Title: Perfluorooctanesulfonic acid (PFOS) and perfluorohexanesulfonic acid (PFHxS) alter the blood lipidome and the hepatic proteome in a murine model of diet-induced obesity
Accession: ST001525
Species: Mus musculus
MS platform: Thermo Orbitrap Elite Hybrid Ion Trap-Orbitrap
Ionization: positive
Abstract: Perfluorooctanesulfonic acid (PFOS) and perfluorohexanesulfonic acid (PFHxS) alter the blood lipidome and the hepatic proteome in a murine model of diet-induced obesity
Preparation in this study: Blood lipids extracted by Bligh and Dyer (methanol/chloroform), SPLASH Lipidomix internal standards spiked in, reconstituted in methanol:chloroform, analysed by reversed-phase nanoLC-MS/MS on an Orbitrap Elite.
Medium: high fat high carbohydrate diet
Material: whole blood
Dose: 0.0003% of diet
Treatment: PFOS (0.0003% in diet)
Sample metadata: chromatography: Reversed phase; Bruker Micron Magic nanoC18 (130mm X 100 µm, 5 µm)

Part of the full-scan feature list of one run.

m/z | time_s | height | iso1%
467.102 | 12 | 1.2e5 | 29
393.084 | 12 | 4.8e4 | -
350.187 | 17 | 9.9e4 | -
389.179 | 17 | 6.7e4 | -
393.298 | 17 | 6.0e4 | -
363.163 | 17 | 4.1e4 | -
379.194 | 17 | 3.6e4 | -
365.106 | 21 | 1.0e5 | -
382.189 | 21 | 6.6e4 | -
390.961 | 21 | 5.5e4 | -
360.175 | 21 | 4.6e4 | -
459.280 | 21 | 3.2e4 | -
371.163 | 21 | 2.8e4 | -
357.147 | 21 | 2.8e4 | -
377.178 | 21 | 2.4e4 | -
407.189 | 21 | 2.4e4 | -
414.269 | 21 | 2.3e4 | -
501.259 | 21 | 2.3e4 | -
350.251 | 21 | 2.3e4 | -
404.977 | 25 | 8.1e4 | -
352.267 | 25 | 7.7e4 | -
370.314 | 25 | 7.4e4 | 15
361.267 | 25 | 5.4e4 | -
384.329 | 25 | 4.7e4 | -
397.184 | 25 | 3.2e4 | -
426.247 | 25 | 2.9e4 | -
470.241 | 25 | 2.7e4 | -
391.194 | 25 | 2.6e4 | -
622.345 | 25 | 2.4e4 | -
381.152 | 25 | 2.4e4 | -
351.178 | 34 | 1.4e5 | -
381.280 | 34 | 9.5e4 | -
367.173 | 34 | 8.5e4 | -
353.157 | 34 | 8.4e4 | -
431.048 | 34 | 8.1e4 | -
365.285 | 34 | 8.0e4 | -
381.189 | 34 | 7.7e4 | -
379.264 | 34 | 6.2e4 | -
365.157 | 34 | 6.0e4 | -
369.188 | 34 | 5.8e4 | -
